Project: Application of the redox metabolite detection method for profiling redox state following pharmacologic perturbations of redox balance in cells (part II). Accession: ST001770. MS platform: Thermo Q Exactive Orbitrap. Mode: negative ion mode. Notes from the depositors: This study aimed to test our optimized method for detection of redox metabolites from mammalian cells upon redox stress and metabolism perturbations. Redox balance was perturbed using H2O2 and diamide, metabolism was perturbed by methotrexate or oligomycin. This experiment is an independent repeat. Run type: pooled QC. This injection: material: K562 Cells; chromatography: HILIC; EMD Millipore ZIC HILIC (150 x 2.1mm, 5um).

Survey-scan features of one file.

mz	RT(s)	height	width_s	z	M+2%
339.201	551	2.0e5	5	-	-
259.057	551	1.6e5	6	-	-
320.066	551	1.4e5	6	-	-
321.014	551	1.3e5	6	-	-
323.025	551	1.3e5	24	-	-
426.938	551	1.3e5	6	-	-
399.096	551	1.2e5	9	-	-
395.030	552	7.2e4	11	-	-
125.007	553	8.1e5	13	-	-
501.047	553	2.7e5	11	-	-
283.265	553	2.7e5	8	-	-
521.034	553	2.0e5	16	-	-
251.018	556	6.4e5	6	-	-
253.003	556	4.6e5	6	-	-
369.057	556	3.7e5	14	-	-
229.977	556	3.6e5	6	-	-
354.065	556	3.4e5	17	-	-
273.000	556	2.9e5	6	-	-
626.065	557	9.4e4	15	-	-
471.106	557	6.2e4	13	-	-
131.035	558	8.1e5	24	-	-
624.069	558	5.9e5	13	-	-
647.140	559	1.0e5	13	1	-
646.051	559	7.4e4	15	-	-
174.974	560	1.1e6	15	-	-
374.043	560	1.0e6	17	-	-
231.062	560	7.5e5	11	-	-
375.015	560	6.3e5	6	1	-
174.708	560	5.9e5	11	-	-
514.019	561	9.1e4	19	1	-
625.070	561	7.1e4	19	-	-
88.040	562	8.3e5	9	-	-
350.050	562	5.5e5	18	-	-
498.042	562	4.3e5	6	-	-
157.014	564	1.1e6	19	-	-
145.014	564	8.9e5	19	-	-
117.008	564	7.0e5	9	-	-
351.035	564	4.6e5	15	-	-
351.040	565	1.8e5	9	-	-
86.001	566	7.8e5	15	-	-
